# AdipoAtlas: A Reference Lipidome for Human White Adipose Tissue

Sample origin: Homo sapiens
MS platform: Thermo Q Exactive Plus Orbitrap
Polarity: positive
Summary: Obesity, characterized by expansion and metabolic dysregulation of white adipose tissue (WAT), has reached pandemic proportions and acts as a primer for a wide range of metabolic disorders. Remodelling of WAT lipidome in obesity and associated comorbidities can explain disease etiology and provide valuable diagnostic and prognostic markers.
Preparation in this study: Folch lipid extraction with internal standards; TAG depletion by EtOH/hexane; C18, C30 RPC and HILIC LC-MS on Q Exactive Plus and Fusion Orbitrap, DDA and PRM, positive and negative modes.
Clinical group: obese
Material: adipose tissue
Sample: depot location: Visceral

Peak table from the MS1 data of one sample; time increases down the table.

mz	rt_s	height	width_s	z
216.085	1525	1.7e7	126	-
100.076	1526	4.7e6	7	-
214.095	1527	2.3e6	18	-
921.788	1527	3.1e6	53	-
937.762	1529	2.3e6	49	-
159.011	1531	2.4e6	10	-
145.017	1531	2.0e6	61	-
146.980	1532	5.0e6	17	-
100.076	1532	4.8e6	6	-
103.956	1534	2.6e6	12	-
158.027	1535	2.8e7	11	1
954.848	1535	4.7e6	16	1
959.803	1535	2.8e6	18	1
975.777	1535	2.1e6	18	1
100.076	1537	4.7e6	6	-
141.000	1539	8.2e6	4	-
149.023	1539	2.9e6	16	-
158.027	1540	2.5e7	2	-
146.980	1541	5.0e6	4	-
159.011	1542	2.4e6	5	-
100.076	1544	4.7e6	2	-
215.089	1544	2.8e6	38	-
214.084	1545	2.8e6	9	-
103.956	1546	2.8e6	10	-
149.023	1546	2.8e6	10	-
158.027	1547	2.6e7	6	-
141.000	1547	8.5e6	8	-
226.951	1548	3.6e6	22	-
198.185	1548	1.7e7	92	-
100.076	1549	4.8e6	5	-
144.982	1549	1.1e7	19	-
103.956	1549	2.8e6	6	-
236.072	1550	3.7e6	48	1
215.089	1550	2.8e6	5	-
118.087	1550	2.0e6	20	1
159.030	1551	2.1e6	5	-
100.076	1552	4.8e6	4	-
214.085	1552	2.3e6	18	-
198.185	1553	1.7e7	15	-
103.956	1554	2.6e6	2	-
158.027	1555	2.5e7	2	-
103.956	1555	2.7e6	7	-
100.076	1556	4.6e6	2	-
214.095	1556	2.1e6	7	-
141.000	1557	8.4e6	10	-
215.089	1557	2.8e6	9	-
149.023	1557	2.4e6	4	-
100.076	1559	4.3e6	3	-
158.027	1560	2.4e7	3	-
100.647	1560	4.5e6	5	-
857.757	1561	2.8e6	12	1
103.426	1562	2.7e6	7	-
100.076	1562	4.8e6	18	-
103.538	1563	2.2e6	4	-
899.746	1564	3.6e6	51	-
141.000	1565	6.9e6	2	-
852.801	1565	6.9e7	14	1
100.647	1566	8.3e6	6	-
103.426	1566	5.1e6	4	-
100.646	1566	3.2e6	5	-
900.750	1566	2.4e6	25	1
100.647	1567	8.6e6	2	-
141.000	1567	7.2e6	4	-
100.758	1567	2.6e6	8	-
214.084	1567	2.2e6	19	-
883.772	1568	1.2e7	38	1
103.426	1568	5.9e6	5	-
878.772	1568	2.6e6	15	-
933.857	1568	6.6e6	20	-
577.519	1568	2.1e6	16	1
931.851	1570	7.8e7	23	1
100.647	1570	1.3e7	4	-
103.538	1570	3.4e6	19	-
100.758	1571	4.2e6	5	-
100.647	1573	1.6e7	5	-
141.000	1574	6.5e6	5	-
100.535	1574	2.7e7	8	-
100.535	1574	1.1e7	4	-
605.550	1575	3.5e6	24	-
100.758	1576	5.6e6	6	-
102.128	1576	7.0e7	4	-
100.536	1576	2.9e7	9	-
100.647	1576	1.9e7	11	-
214.085	1577	2.4e6	16	-
216.085	1578	1.3e7	10	-
102.128	1579	8.1e7	4	-
141.000	1579	6.8e6	3	-
102.128	1580	7.5e7	3	-
909.787	1580	1.6e7	66	1
141.000	1582	7.2e6	3	-
146.980	1582	3.4e6	18	-
904.879	1584	2.1e6	7	-
215.089	1585	2.5e6	3	-
102.128	1585	9.4e7	6	-
100.647	1586	1.2e7	11	-
911.794	1586	3.5e6	64	-
102.128	1586	9.2e7	2	-
146.980	1587	3.7e6	4	-
215.088	1587	2.2e6	5	-
158.027	1588	2.3e7	3	1
103.132	1588	6.8e6	2	-
100.536	1588	1.6e7	7	-
214.084	1588	2.1e6	17	-
102.128	1589	9.8e7	2	-
146.980	1590	4.4e6	12	-
215.089	1590	2.5e6	4	-
835.794	1590	2.3e6	18	-
103.956	1590	2.2e6	30	-
158.027	1591	2.4e7	7	-
925.761	1591	6.7e6	58	1
141.000	1591	7.4e6	10	-
102.128	1592	1.0e8	4	-
860.806	1592	5.7e6	17	1
834.790	1592	3.9e6	16	-
214.095	1592	2.1e6	11	-
102.128	1593	1.0e8	2	1
159.011	1593	2.2e6	26	-
100.076	1594	5.1e6	10	-
103.956	1594	2.3e6	6	-
214.085	1595	2.1e6	9	-
100.076	1597	4.6e6	3	-
144.982	1598	9.5e6	37	-
100.076	1600	4.7e6	6	-
214.084	1600	2.3e6	12	-
149.023	1601	2.3e6	27	-
159.011	1601	2.1e6	4	-
141.000	1601	8.5e6	9	-
158.027	1602	2.7e7	6	-
103.956	1602	2.5e6	5	-
214.094	1602	2.0e6	4	-
141.000	1605	8.6e6	10	-
146.980	1606	4.5e6	4	-
956.863	1607	8.8e6	22	1
103.956	1608	2.4e6	6	-
214.095	1608	2.4e6	17	-
158.027	1608	2.6e7	2	-
149.023	1608	2.5e6	5	-
158.027	1610	2.8e7	4	1
103.956	1610	2.9e6	3	-
144.982	1611	1.1e7	13	-
961.819	1611	2.2e6	26	-
146.980	1612	5.6e6	8	-
214.084	1614	2.6e6	13	-
158.027	1614	2.7e7	2	-
141.000	1614	8.7e6	7	-
866.817	1614	2.9e6	19	1
144.982	1616	1.2e7	4	-
149.023	1616	2.6e6	7	-
159.011	1616	2.5e6	17	-
158.027	1617	2.8e7	4	-
103.956	1617	2.9e6	12	-
892.832	1618	7.0e6	18	1
158.027	1620	2.8e7	2	1
215.089	1620	3.0e6	108	-
141.000	1620	8.3e6	5	-
918.848	1620	2.5e6	27	-
936.807	1621	3.9e6	42	-
149.023	1621	2.7e6	3	-
144.982	1621	1.2e7	13	-
100.076	1622	4.8e6	11	-
214.085	1622	2.3e6	9	-
149.023	1623	2.6e6	5	-
935.803	1623	6.2e6	42	-
214.084	1623	2.1e6	6	-
951.777	1624	3.6e6	40	1
141.000	1626	8.4e6	7	-
158.027	1626	2.8e7	5	-
146.980	1627	5.4e6	13	-
103.956	1628	2.6e6	3	-
149.023	1629	2.8e6	3	-
103.956	1630	3.1e6	6	-
226.951	1630	3.1e6	35	-
158.027	1631	2.8e7	4	-
214.084	1631	2.8e6	15	-
149.023	1631	2.7e6	3	-
159.011	1632	2.4e6	16	-
158.027	1633	2.7e7	2	1
100.076	1634	4.8e6	3	-
141.000	1635	8.4e6	5	-
226.951	1635	3.4e6	23	1
149.023	1639	3.0e6	24	-
214.085	1639	2.4e6	10	-
214.095	1641	2.5e6	13	-
100.076	1642	4.8e6	14	-
146.980	1642	6.0e6	17	-
144.982	1643	1.3e7	8	-
103.956	1643	3.3e6	11	-
141.000	1644	8.7e6	26	-
145.017	1645	2.0e6	59	-
144.982	1646	1.2e7	3	-
159.011	1647	2.4e6	5	-
146.980	1649	6.0e6	9	-
103.956	1649	3.3e6	7	-
214.085	1649	3.4e6	5	-
159.011	1651	2.4e6	6	-
100.076	1651	4.8e6	5	-
144.982	1654	1.3e7	7	-
100.076	1655	4.7e6	5	-
159.011	1655	2.5e6	5	-
214.095	1656	2.2e6	16	-
913.762	1656	2.9e6	24	-
893.836	1657	4.8e6	17	1
897.788	1657	4.3e6	22	-
214.084	1657	2.6e6	17	-
158.027	1658	2.9e7	8	1
149.023	1658	2.6e6	4	-
892.832	1658	7.7e6	18	-
103.956	1658	2.9e6	5	-
146.980	1659	5.7e6	3	1
226.951	1659	3.4e6	6	-
898.791	1660	2.7e6	20	-
918.848	1660	5.9e6	25	1
144.982	1662	1.2e7	4	-
923.803	1662	3.6e6	31	1
146.980	1662	5.7e6	8	-
100.076	1662	4.8e6	19	-
159.011	1662	2.8e6	9	-
214.084	1662	2.3e6	8	-
103.956	1663	2.9e6	2	-
144.982	1666	1.2e7	11	-
939.777	1666	2.7e6	31	-
158.027	1668	2.8e7	7	-
103.956	1669	2.9e6	6	-
158.027	1671	3.0e7	11	1
141.000	1671	8.8e6	11	-
149.023	1671	3.1e6	17	-
146.980	1672	5.5e6	32	-
144.982	1674	1.1e7	3	-
100.076	1677	4.5e6	4	-
214.085	1677	2.7e6	16	-
100.076	1680	5.0e6	3	-
159.011	1680	2.8e6	42	-
158.027	1682	2.8e7	10	-
145.017	1683	2.1e6	45	-
214.085	1684	2.6e6	20	-
149.023	1686	3.0e6	9	-
214.085	1687	2.2e6	7	-
149.023	1688	3.0e6	4	-
141.000	1688	8.9e6	17	-
103.956	1689	2.7e6	4	-
214.095	1691	2.5e6	21	1
100.076	1692	4.8e6	7	-
149.023	1692	3.1e6	13	-
198.185	1693	1.8e7	139	-
214.084	1693	2.6e6	16	-
103.956	1693	2.6e6	4	-
103.956	1697	2.5e6	6	-
158.027	1698	2.8e7	8	1
141.000	1698	8.9e6	10	-
100.076	1698	5.0e6	5	-
177.055	1699	2.0e6	22	-
406.329	1700	2.6e6	89	-
212.074	1700	2.5e6	167	-
215.089	1702	2.5e6	3	-
236.072	1702	5.2e6	88	-
158.027	1703	2.9e7	4	-
144.982	1703	1.1e7	8	-
100.076	1703	4.7e6	11	-
103.956	1703	2.5e6	4	-
252.046	1703	2.0e6	48	-
144.982	1704	9.4e6	4	-
146.980	1704	4.6e6	8	-
214.085	1704	2.8e6	20	-
226.951	1705	4.3e6	49	-
158.027	1706	2.7e7	2	-
103.132	1706	8.0e6	2	-
103.956	1706	2.4e6	5	-
214.095	1707	2.8e6	20	-
146.980	1710	4.6e6	12	-
149.023	1710	3.4e6	7	-
141.000	1710	8.9e6	8	-
215.089	1711	2.8e6	21	-
158.027	1712	3.0e7	10	-
103.132	1712	8.4e6	7	-
149.023	1712	3.3e6	3	-
548.504	1713	2.2e6	1258	-
177.055	1713	2.1e6	7	-
214.085	1713	2.3e6	3	-
141.000	1715	9.0e6	6	-
103.132	1715	7.6e6	4	-
214.085	1715	2.6e6	20	-
149.023	1715	2.8e6	3	-
103.132	1716	7.7e6	3	-
937.819	1717	9.9e6	30	1
100.076	1717	5.0e6	8	-
953.793	1717	4.9e6	12	1
963.835	1717	4.4e6	12	1
979.809	1717	2.1e6	11	1
214.095	1717	2.4e6	19	-
149.023	1718	2.9e6	6	-
141.000	1719	9.3e6	8	-
103.956	1719	2.0e6	7	-
100.076	1719	4.9e6	12	-
958.879	1720	2.7e7	13	1
103.650	1720	3.0e6	5	-
102.128	1720	1.0e8	5	-
100.759	1720	2.4e6	8	-
885.788	1721	2.9e6	20	1
880.833	1723	3.0e7	11	1
100.759	1723	5.9e6	9	-
100.760	1724	6.7e6	10	-
927.777	1725	4.9e6	26	1
100.871	1725	4.0e6	11	-
215.089	1725	2.4e6	2	-
102.128	1726	9.9e7	3	-
911.803	1726	1.3e7	21	1
159.011	1726	2.5e6	5	-
932.864	1726	6.7e7	19	1
103.650	1726	3.0e6	4	-
102.128	1728	1.0e8	4	1
935.873	1728	3.4e6	19	-
103.650	1728	3.1e6	4	-
214.084	1728	2.5e6	12	-
102.128	1730	1.0e8	5	-
146.980	1731	3.8e6	4	-
149.023	1731	2.8e6	15	-
141.000	1732	8.2e6	2	-
158.027	1733	2.4e7	4	-
102.128	1733	1.0e8	2	-
103.956	1734	2.1e6	7	-
141.000	1735	8.5e6	6	-
103.956	1737	2.2e6	6	-
102.128	1737	1.0e8	2	-
100.076	1738	5.0e6	3	-
146.980	1738	4.1e6	11	-
102.128	1739	1.1e8	3	-
212.074	1740	2.2e6	2	-
159.030	1741	2.0e6	6	-
159.011	1741	2.7e6	7	-
214.085	1741	2.7e6	8	-
103.956	1742	2.1e6	3	-
984.895	1743	2.5e6	15	1
158.027	1743	2.8e7	8	-
102.128	1744	1.1e8	2	-
100.076	1744	4.9e6	7	-
103.956	1744	2.2e6	2	-
214.095	1745	2.1e6	9	-
141.000	1746	9.0e6	9	-
159.030	1746	2.0e6	9	-
149.023	1746	3.1e6	11	-
146.980	1747	4.3e6	5	-
159.011	1750	2.9e6	9	-
214.085	1750	2.6e6	5	-
100.076	1751	4.4e6	3	-
177.055	1751	2.2e6	15	-
158.027	1752	3.0e7	10	-
214.095	1752	2.3e6	7	1
226.951	1755	4.5e6	24	-
177.055	1756	2.1e6	15	-
159.030	1756	2.0e6	5	-
141.000	1758	9.0e6	14	-
149.023	1758	3.5e6	9	-
214.095	1758	2.8e6	10	-
226.951	1761	4.6e6	4	-
158.027	1761	2.7e7	3	-
159.011	1762	2.8e6	7	-
103.956	1763	2.5e6	5	-
158.027	1765	2.9e7	7	-
226.951	1765	4.8e6	3	-
214.084	1765	2.5e6	15	-
146.980	1766	4.8e6	22	-
100.076	1767	4.9e6	23	-
226.951	1767	4.8e6	12	-
141.000	1770	8.7e6	4	1
214.084	1770	2.7e6	13	-
100.076	1772	4.8e6	3	-
146.980	1773	4.9e6	10	-
100.076	1773	4.7e6	4	-
144.982	1774	1.0e7	6	-
103.956	1774	2.4e6	5	-
159.030	1774	2.0e6	12	-
149.023	1775	3.2e6	13	-
159.011	1776	2.4e6	8	-
158.027	1777	2.8e7	3	-
177.055	1777	2.1e6	10	-
100.076	1778	4.6e6	4	-
141.000	1779	9.2e6	9	-
158.027	1780	3.0e7	2	-
103.956	1781	2.6e6	15	-
226.951	1782	4.6e6	5	-
159.011	1782	2.1e6	3	-
141.000	1783	9.2e6	4	-
212.074	1783	2.6e6	58	-
214.095	1783	2.2e6	5	-
158.027	1784	3.0e7	6	-
146.980	1784	4.6e6	5	-
214.084	1784	2.8e6	23	-
159.011	1784	2.3e6	4	-
144.982	1785	1.0e7	8	-
141.000	1785	9.0e6	2	-
177.055	1785	2.2e6	6	-
100.076	1787	5.0e6	13	-
159.011	1789	2.9e6	17	-
146.980	1790	4.6e6	5	-
103.132	1791	8.2e6	3	-
177.055	1791	2.1e6	13	-
146.980	1793	4.8e6	4	-
214.095	1793	2.6e6	8	1
226.951	1794	5.3e6	18	-
158.027	1797	3.1e7	10	1
